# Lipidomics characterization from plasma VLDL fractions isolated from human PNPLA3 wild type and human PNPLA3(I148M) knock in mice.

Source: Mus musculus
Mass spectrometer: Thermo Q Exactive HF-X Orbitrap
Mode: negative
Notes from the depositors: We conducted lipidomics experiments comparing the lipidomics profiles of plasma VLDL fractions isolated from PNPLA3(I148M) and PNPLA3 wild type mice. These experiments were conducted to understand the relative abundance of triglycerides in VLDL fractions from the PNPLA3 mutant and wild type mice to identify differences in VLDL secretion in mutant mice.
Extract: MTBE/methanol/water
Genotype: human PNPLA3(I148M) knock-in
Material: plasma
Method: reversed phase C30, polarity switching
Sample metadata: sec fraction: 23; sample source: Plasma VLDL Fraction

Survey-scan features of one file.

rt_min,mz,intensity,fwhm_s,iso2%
19.75,262.9895,7.6e4,7,-
19.76,492.8565,6.7e4,20,-
19.78,248.8300,1.2e5,26,-
19.78,258.1216,6.1e4,5,-
19.79,458.8948,9.3e4,12,-
19.81,213.0991,9.4e4,11,-
19.81,736.5861,8.6e4,28,-
19.81,260.9161,8.6e4,16,-
19.81,439.8894,8.0e4,14,-
19.81,485.1621,7.5e4,7,-
19.82,236.9299,9.7e4,13,-
19.82,514.9214,9.5e4,11,-
19.82,269.1400,5.4e4,10,-
19.82,301.5271,5.1e4,6,-
19.85,457.1671,8.7e4,9,-
19.85,300.9765,8.6e4,8,-
19.85,244.1067,7.4e4,28,-
19.85,315.1428,5.9e4,4,-
19.86,838.9487,1.4e5,83,-
19.86,264.9344,1.0e5,14,-
19.86,719.5873,8.3e4,28,-
19.86,457.3892,7.2e4,5,-
19.86,731.6229,7.0e4,11,-
19.88,241.0947,8.5e4,11,-
19.88,525.4705,6.6e4,12,-
19.89,640.5959,8.9e4,13,-
19.89,238.0079,6.5e4,16,-
19.91,362.9415,9.6e4,24,-
19.91,346.9976,8.6e4,11,-
19.91,411.3854,8.2e4,11,-
19.91,285.9091,6.5e4,10,-
19.92,654.8257,1.0e5,21,-
19.92,365.1352,5.1e4,5,-
19.94,427.1566,9.0e4,14,-
19.95,552.5453,8.6e4,25,-
19.95,522.9112,7.3e4,14,-
19.97,758.9430,6.0e4,9,-
19.98,224.9231,1.5e5,38,-
19.98,649.6514,6.7e4,6,-
20.00,428.1016,9.5e4,34,-
20.00,367.9073,9.5e4,26,-
20.00,426.9852,8.8e4,4,-
20.00,384.0838,8.7e4,10,-
20.01,537.5260,2.0e5,81,-
20.01,414.1249,1.3e5,70,-
20.01,313.0466,1.2e5,78,-
20.01,457.1669,1.1e5,14,-
20.01,651.6306,6.2e4,6,-
20.02,567.5368,1.7e5,42,-
20.02,538.9265,1.1e5,31,-
20.02,386.1300,1.0e5,22,-
20.02,375.1639,9.7e4,35,-
20.02,385.1348,8.3e4,14,-
20.04,219.0984,8.7e4,14,-
20.04,307.1094,7.7e4,6,-
20.04,371.1687,7.4e4,9,-
20.04,542.8549,6.3e4,5,-
20.05,294.1795,9.2e4,22,-
20.05,331.1129,6.9e4,12,-
20.05,334.8978,6.3e4,6,-
20.05,209.9264,5.8e4,6,-
20.07,221.1544,6.5e4,12,-
20.08,236.9298,1.3e5,42,-
20.08,303.1317,9.6e4,10,-
20.10,348.8700,1.4e5,10,-
20.10,236.1056,8.3e4,24,-
20.10,286.0266,5.6e4,10,-
20.11,260.9162,7.7e4,19,-
20.11,492.8561,7.5e4,7,-
20.11,510.4974,5.5e4,5,-
20.13,466.9449,7.9e4,5,-
20.13,399.1504,6.1e4,9,-
20.13,679.6617,5.9e4,9,-
20.14,814.6018,1.4e5,125,-
20.14,442.8944,9.4e4,7,-
20.14,494.8525,6.7e4,10,-
20.16,249.0231,1.2e5,47,-
20.16,793.6294,8.6e4,16,-
20.16,482.4666,8.2e4,8,-
20.16,372.1272,7.3e4,10,-
20.17,838.9493,1.1e5,16,-
20.17,568.8934,8.4e4,18,-
20.17,737.5804,7.4e4,11,-
20.17,365.1353,6.6e4,16,-
20.17,602.8530,6.0e4,7,-
20.17,229.9373,5.9e4,14,-
20.18,269.1401,6.8e4,6,-
20.20,273.1206,9.5e4,45,-
20.20,245.9890,8.1e4,10,-
20.20,229.1078,7.5e4,14,-
20.21,397.3686,8.4e4,7,-
20.23,505.9038,5.7e4,10,-
20.24,511.4739,9.1e4,80,-
20.24,361.1486,7.6e4,15,-
20.24,430.9281,5.5e4,8,-
20.26,241.0947,8.3e4,10,-
20.27,278.1110,1.2e5,52,-
20.27,362.9416,9.5e4,14,-
20.27,514.8939,8.9e4,12,-
20.27,314.1090,8.6e4,9,-
